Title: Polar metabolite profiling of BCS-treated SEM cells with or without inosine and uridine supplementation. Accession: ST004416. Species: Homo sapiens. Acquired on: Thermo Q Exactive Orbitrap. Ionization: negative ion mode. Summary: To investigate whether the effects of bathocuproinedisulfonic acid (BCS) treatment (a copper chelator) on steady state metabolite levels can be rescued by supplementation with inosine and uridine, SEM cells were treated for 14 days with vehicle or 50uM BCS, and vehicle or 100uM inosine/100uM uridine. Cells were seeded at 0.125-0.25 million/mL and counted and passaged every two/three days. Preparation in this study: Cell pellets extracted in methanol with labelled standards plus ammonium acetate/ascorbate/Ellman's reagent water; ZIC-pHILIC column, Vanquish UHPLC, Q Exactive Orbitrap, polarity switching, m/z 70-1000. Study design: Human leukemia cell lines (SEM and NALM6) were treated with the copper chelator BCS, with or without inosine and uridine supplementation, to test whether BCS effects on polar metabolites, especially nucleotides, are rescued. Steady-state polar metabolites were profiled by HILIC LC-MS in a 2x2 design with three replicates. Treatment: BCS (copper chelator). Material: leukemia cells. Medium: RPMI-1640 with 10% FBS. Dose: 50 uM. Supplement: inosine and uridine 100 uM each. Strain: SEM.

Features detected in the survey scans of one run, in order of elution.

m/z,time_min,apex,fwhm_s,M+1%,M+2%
314.006,13.66,3.9e4,28,-,-
135.047,13.66,2.7e4,7,-,-
313.878,13.66,2.7e4,10,-,-
115.008,13.66,2.0e4,10,-,-
336.057,13.68,1.5e5,16,-,-
134.896,13.68,3.3e4,17,-,-
231.051,13.68,3.2e4,17,-,-
168.083,13.68,3.1e4,23,-,-
130.052,13.68,3.1e4,31,-,-
428.933,13.68,2.8e4,26,-,-
243.015,13.68,2.2e4,19,-,-
236.912,13.70,2.7e4,24,-,-
123.021,13.70,2.7e4,37,-,-
118.011,13.70,2.3e4,10,-,-
156.003,13.70,2.2e4,12,-,-
99.009,13.72,5.2e5,25,-,-
349.031,13.72,1.6e5,18,-,-
241.036,13.72,3.6e4,58,-,-
244.906,13.72,3.1e4,25,-,-
379.052,13.72,2.4e4,19,-,-
285.025,13.74,2.3e5,19,-,-
347.048,13.74,4.4e4,12,-,-
242.961,13.74,2.9e4,28,-,-
269.212,13.74,2.4e4,13,-,-
576.067,13.74,2.2e4,19,-,-
333.046,13.76,1.7e5,35,-,-
369.008,13.76,5.7e4,19,-,-
531.975,13.76,2.8e4,10,-,-
258.008,13.76,2.6e4,22,-,-
251.470,13.76,2.5e4,11,-,-
238.892,13.76,2.1e4,7,-,-
176.934,13.76,2.0e4,16,-,-
317.015,13.78,1.1e5,19,-,-
377.037,13.78,3.6e4,66,-,-
334.998,13.78,3.0e4,16,-,-
246.930,13.78,2.8e4,28,-,-
129.021,13.80,1.5e6,11,-,-
271.009,13.80,9.7e4,23,-,-
541.067,13.80,8.8e4,20,24,-
284.041,13.80,4.7e4,20,-,-
286.029,13.80,4.0e4,17,-,-
335.008,13.80,4.0e4,22,-,-
136.864,13.80,2.9e4,28,-,-
235.122,13.80,2.8e4,19,-,-
127.041,13.80,2.5e4,12,-,-
131.073,13.80,2.0e4,16,-,-
427.958,13.82,3.4e4,43,-,-
221.083,13.82,3.3e4,30,-,-
108.005,13.82,3.3e4,78,-,-
314.887,13.82,2.9e4,16,-,-
167.995,13.82,2.8e4,25,-,-
387.057,13.82,2.6e4,14,-,-
359.062,13.82,2.3e4,14,-,-
118.024,13.82,2.0e4,16,-,-
154.063,13.84,7.2e4,164,-,-
319.013,13.84,5.5e4,28,-,-
334.050,13.84,3.0e4,20,-,-
365.009,13.84,2.8e4,12,-,-
140.984,13.84,2.8e4,16,-,-
199.955,13.84,2.4e4,8,-,-
171.001,13.86,2.0e4,20,-,-
94.977,13.88,3.1e4,19,-,-
398.957,13.88,2.4e4,10,-,-
394.938,13.90,6.4e4,12,-,-
92.027,13.90,4.0e4,50,-,-
188.021,13.90,3.4e4,37,-,-
244.987,13.90,2.1e4,10,-,-
112.989,13.92,2.5e5,13,-,-
329.015,13.92,2.7e4,13,-,-
254.016,13.94,7.2e4,41,-,-
208.987,13.94,5.2e4,88,-,-
128.012,13.94,3.1e4,16,-,-
130.089,13.94,2.9e4,75,-,-
215.014,13.94,2.2e4,11,-,-
226.997,13.96,2.8e5,93,-,-
178.061,13.96,1.1e5,27,-,-
228.994,13.96,1.0e5,43,-,-
163.075,13.96,9.2e4,159,-,-
293.053,13.96,9.2e4,11,-,-
235.079,13.96,9.1e4,30,-,-
196.977,13.96,8.8e4,18,-,-
315.036,13.96,4.6e4,35,-,-
379.206,13.96,3.6e4,14,-,-
231.063,13.96,3.0e4,23,-,-
269.212,13.96,3.0e4,36,-,-
194.047,13.96,2.8e4,13,-,-
211.061,13.96,2.7e4,20,-,-
215.020,13.96,2.5e4,26,-,-
129.021,13.98,1.5e6,10,-,-
195.087,13.98,2.4e5,30,-,-
442.932,13.98,1.1e5,24,-,-
100.012,13.98,2.9e4,24,-,-
165.032,13.98,2.7e4,23,-,-
251.470,13.98,2.5e4,18,-,-
127.053,13.98,2.4e4,8,-,-
332.062,14.00,9.3e5,13,-,-
183.114,14.00,8.3e5,26,-,-
359.043,14.00,7.0e5,11,-,-
177.030,14.00,5.3e5,12,7,-
319.048,14.00,3.2e5,7,-,-
